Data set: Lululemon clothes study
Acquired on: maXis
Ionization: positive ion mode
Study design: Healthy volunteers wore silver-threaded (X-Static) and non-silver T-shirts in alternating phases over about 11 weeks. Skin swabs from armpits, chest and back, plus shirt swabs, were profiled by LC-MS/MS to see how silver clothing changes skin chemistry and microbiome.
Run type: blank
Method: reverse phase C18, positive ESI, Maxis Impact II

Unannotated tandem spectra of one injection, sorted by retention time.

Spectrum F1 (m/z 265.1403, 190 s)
107.049	19
107.086	26
131.000	28
136.074	14
153.142	6
167.037	29
179.081	37
185.136	17
195.036	22
205.085	26
209.112	17
219.109	23
221.065	18
221.154	11
223.122	19
229.135	27
231.135	29
237.076	21
244.916	26
249.112	19
249.149	22
265.143	100

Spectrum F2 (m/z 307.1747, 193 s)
99.059	23
113.059	100
118.087	21
149.088	21
168.071	25
168.099	21
169.087	21
171.123	28
173.064	32
206.857	21
207.081	27
217.086	26
230.073	24
232.002	31
248.925	23
254.047	29
260.931	23
263.103	34
263.905	26
278.146	23
289.322	22
299.157	22

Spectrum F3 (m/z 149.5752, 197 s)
107.030	58
107.084	63
115.998	63
118.109	100
141.046	67

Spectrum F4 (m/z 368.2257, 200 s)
101.059	30
113.059	100
114.063	28
123.040	25
147.081	22
177.112	25
189.009	23
207.101	25
225.078	20
282.052	32
302.192	21
309.170	29
348.107	27
351.206	28
352.008	36
352.075	31
352.217	29
359.177	32
361.176	27
366.202	47
366.242	21
368.225	70

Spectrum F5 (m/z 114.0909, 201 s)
113.103	23
114.058	20
114.091	100
114.305	7

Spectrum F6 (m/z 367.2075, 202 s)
137.061	19
161.086	21
182.087	19
195.094	20
208.071	23
249.105	19
251.127	38
257.129	26
269.120	36
276.196	20
291.154	18
309.131	20
309.172	20
311.058	28
320.081	18
321.086	24
336.881	18
350.160	20
350.362	22
365.050	20
365.187	59
367.209	100

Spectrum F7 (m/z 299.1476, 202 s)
99.049	14
125.061	18
142.036	19
148.993	17
168.094	17
175.072	20
183.136	21
207.058	16
208.105	16
221.101	25
237.101	14
242.104	19
257.059	13
259.091	17
263.132	18
265.149	14
279.236	15
281.076	21
283.153	18
285.201	20
297.169	21
299.145	100

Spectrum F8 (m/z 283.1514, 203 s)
113.967	17
127.041	19
157.927	23
161.081	16
163.109	14
171.105	17
177.122	21
189.124	20
204.082	17
213.166	17
218.120	19
219.044	20
223.134	23
231.147	18
237.183	17
239.147	14
249.104	15
260.101	22
261.104	15
265.139	20
269.930	17
283.150	100

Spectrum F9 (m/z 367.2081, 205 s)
101.058	27
161.096	24
181.083	20
191.106	18
196.141	24
233.092	20
246.005	31
251.129	27
253.137	20
257.030	20
269.914	20
279.156	24
309.173	22
309.232	24
311.186	21
316.375	30
338.007	31
348.214	20
349.190	19
353.039	22
365.190	32
367.203	100

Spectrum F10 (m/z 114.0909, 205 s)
114.091	100

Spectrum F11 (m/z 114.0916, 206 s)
114.092	100

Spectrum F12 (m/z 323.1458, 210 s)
141.053	4
157.075	4
165.125	6
166.094	5
187.108	5
191.104	4
192.107	5
195.039	4
201.090	4
223.110	6
228.027	4
237.021	4
238.880	5
260.105	5
274.118	4
277.110	5
278.113	4
290.072	5
291.097	6
298.080	6
303.183	4
323.147	100
